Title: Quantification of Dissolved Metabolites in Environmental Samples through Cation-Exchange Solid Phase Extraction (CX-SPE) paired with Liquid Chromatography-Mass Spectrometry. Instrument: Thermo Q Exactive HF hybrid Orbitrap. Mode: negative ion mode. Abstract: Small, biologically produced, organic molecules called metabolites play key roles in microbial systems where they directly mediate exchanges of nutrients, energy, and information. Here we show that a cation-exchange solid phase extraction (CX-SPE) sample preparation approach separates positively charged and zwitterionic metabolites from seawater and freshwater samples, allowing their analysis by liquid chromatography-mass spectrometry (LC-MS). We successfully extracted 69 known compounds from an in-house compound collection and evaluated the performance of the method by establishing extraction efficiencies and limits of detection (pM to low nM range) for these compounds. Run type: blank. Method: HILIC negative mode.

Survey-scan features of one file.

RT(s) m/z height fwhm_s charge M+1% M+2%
136 183.139 5.2e4 8 - - -
136 109.029 5.2e4 8 - - -
136 277.109 4.7e4 8 - - -
136 61.008 4.2e4 7 - - -
136 233.082 4.2e4 11 - - -
137 117.055 3.4e5 7 - - -
137 85.028 3.2e5 424 - - -
137 214.002 2.9e5 4 - - -
137 312.172 1.6e5 10 - - -
137 143.034 1.3e5 27 - - -
137 156.066 8.6e4 26 - - -
137 188.093 7.7e4 11 - - -
137 155.107 7.1e4 4 - - -
137 180.066 6.7e4 14 - - -
137 148.070 6.6e4 9 - - -
137 209.045 6.4e4 7 - - -
137 313.176 6.4e4 5 - - -
138 151.051 6.4e4 51 - - -
138 150.030 5.7e4 31 - - -
139 61.017 8.2e4 16 - - -
139 420.171 7.1e4 25 - - -
140 140.071 1.2e5 34 - - -
140 334.032 9.1e4 8 - - -
140 88.987 8.1e4 13 - - -
140 202.020 7.5e4 8 - - -
140 359.053 7.2e4 15 - - -
140 283.629 7.0e4 170 - - -
140 227.211 4.9e4 5 - - -
141 227.129 2.2e5 10 - - -
141 200.057 5.5e4 32 - - -
141 165.041 4.5e4 5 - - -
142 239.069 4.5e4 8 - - -
143 133.991 9.5e4 13 - - -
143 178.054 5.6e4 23 - - -
144 61.002 2.3e5 9 - - -
144 228.070 6.0e4 14 - - -
145 235.954 6.0e4 30 - - -
145 283.058 4.8e4 15 - - -
146 151.006 1.8e5 18 - - -
146 117.928 5.5e4 42 - - -
146 201.089 5.0e4 13 - - -
146 164.065 4.4e4 6 - - -
147 114.935 2.4e5 6 - - -
147 175.062 2.3e5 9 - - -
147 156.996 2.1e5 20 - - -
147 149.046 2.0e5 6 - - -
147 134.072 1.8e5 6 - - -
147 121.040 1.6e5 9 - - -
147 202.073 1.2e5 8 - - -
147 158.072 7.7e4 45 - - -
147 137.046 7.7e4 13 - - -
147 151.062 7.3e4 10 - - -
147 122.024 7.3e4 17 - - -
147 174.067 6.3e4 7 - - -
147 146.055 6.2e4 13 - - -
147 379.139 6.2e4 11 - - -
147 179.057 5.8e4 24 - - -
147 211.074 5.8e4 6 - - -
147 121.059 5.3e4 13 - - -
147 134.059 5.3e4 8 - - -
147 227.105 4.8e4 14 - - -
147 176.082 4.7e4 14 - - -
147 111.008 4.6e4 47 - - -
147 176.057 4.2e4 9 - - -
148 148.113 7.0e4 29 - - -
148 187.073 4.9e4 4 - - -
148 198.004 4.7e4 8 - - -
148 215.010 4.4e4 25 - - -
148 135.067 2.3e5 9 - - -
148 93.008 2.3e5 9 - - -
148 123.067 2.1e5 7 - - -
148 109.051 1.4e5 8 - - -
148 76.987 1.3e5 7 - - -
148 174.078 1.2e5 7 - - -
148 191.057 7.0e4 32 - - -
148 138.030 6.5e4 9 - - -
148 117.019 6.0e4 30 - - -
148 76.003 5.4e4 10 - - -
148 147.030 5.2e4 7 - - -
148 215.105 5.0e4 4 - - -
148 94.004 5.0e4 7 - - -
148 112.014 4.7e4 14 - - -
148 93.020 4.4e4 25 - - -
149 61.002 2.1e5 5 - - -
149 201.012 9.8e4 9 - - -
149 183.004 7.1e4 28 - - -
149 241.018 5.9e4 9 - - -
149 207.050 5.3e4 19 - - -
150 239.113 5.4e4 161 - - -
150 61.005 4.5e4 9 - - -
151 170.061 2.7e5 29 - - -
151 61.027 6.2e4 10 - - -
152 185.986 1.1e5 27 - - -
152 196.065 9.2e4 32 - - -
152 146.965 5.3e4 31 - - -
153 208.934 1.5e5 32 - - -
153 212.131 9.0e4 13 - - -
154 114.935 2.9e5 9 - - -
155 119.061 1.4e5 19 - - -
155 215.093 4.7e4 17 - - -
